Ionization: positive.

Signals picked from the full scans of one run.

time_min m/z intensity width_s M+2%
18.80 139.023 4.1e0 4 -
18.80 141.851 3.0e0 3 -
18.81 135.951 2.3e1 5 -
18.81 408.792 2.2e1 6 -
18.81 146.940 2.1e1 7 -
18.83 246.865 1.8e1 13 -
18.83 154.969 1.1e1 9 -
18.84 125.969 1.0e1 3 -
18.85 140.995 7.0e0 5 -
18.86 101.962 5.1e0 9 -
18.88 408.800 1.4e1 5 -
18.89 137.961 4.1e0 8 -
18.89 114.078 4.1e0 3 -
18.90 287.908 6.1e0 2 -
18.90 410.775 4.1e0 4 -
18.92 143.962 3.1e1 4 -
18.94 128.957 4.2e1 5 -
18.94 182.973 1.9e1 8 -
18.94 149.954 8.1e0 4 -
18.95 100.933 1.3e1 7 -
18.95 124.963 3.0e0 8 -
18.97 106.995 5.1e0 6 -
18.98 135.951 3.0e1 4 -
18.98 186.961 3.2e1 10 -
18.99 138.977 4.1e0 3 -
19.00 111.969 1.1e1 4 -
19.00 223.059 3.0e0 5 -
19.01 143.963 3.7e1 7 -
19.01 135.948 2.8e1 7 -
19.01 471.826 4.1e0 2 -
19.02 258.891 2.4e1 6 -
19.03 114.972 1.3e1 3 -
19.03 156.967 1.1e1 9 -
19.03 242.888 3.0e0 5 -
19.04 213.923 5.1e0 3 -
19.04 131.940 3.0e0 4 -
19.05 107.952 2.0e1 8 -
19.05 130.011 4.1e0 6 -
19.08 246.866 1.2e1 5 -
19.09 136.964 3.0e0 6 -
19.09 145.933 3.7e1 3 -
19.09 453.794 9.1e0 3 -
19.10 154.971 6.1e0 5 -
19.10 119.941 4.1e0 4 -
19.12 112.965 7.1e0 6 -
19.13 142.967 2.5e1 8 -
19.13 159.966 1.5e1 3 -
19.13 100.932 9.1e0 10 -
19.13 156.968 5.1e0 4 -
19.14 258.889 1.9e1 3 -
19.15 146.940 1.6e1 4 -
19.15 363.788 4.1e0 4 -
19.18 145.932 3.3e1 2 -
19.18 138.982 3.0e0 5 -
19.19 186.962 2.8e1 5 -
19.19 125.964 3.0e0 3 -
19.20 118.944 4.1e1 16 -
19.20 117.938 4.0e1 40 -
19.20 107.957 2.0e1 4 -
19.20 106.989 4.1e0 6 -
19.21 143.960 2.9e1 8 -
19.21 163.942 2.0e1 20 -
19.24 512.809 5.4e0 6 -
19.24 171.152 4.1e0 5 -
19.25 136.958 6.1e0 3 -
19.25 111.031 4.7e0 7 -
19.26 140.958 6.2e0 3 -
19.26 149.031 5.1e0 4 -
19.26 139.032 4.1e0 5 -
19.28 262.871 1.1e1 3 -
19.28 116.948 7.1e0 5 -
19.32 114.973 1.2e1 4 -
19.32 139.025 7.0e0 4 -
19.34 258.884 1.4e1 3 -
19.34 223.063 5.1e0 6 -
19.34 114.077 4.1e0 2 -
19.35 163.944 1.9e1 9 -
19.38 179.071 4.1e0 4 -
19.39 139.971 1.7e1 5 -
19.40 146.940 1.8e1 9 -
19.41 143.964 3.5e1 3 -
19.41 100.933 1.5e1 4 -
19.42 163.940 1.2e1 4 -
19.43 117.942 2.2e1 4 -
19.43 259.891 4.1e0 5 -
19.44 145.955 1.3e1 4 -
19.44 279.933 3.0e0 5 -
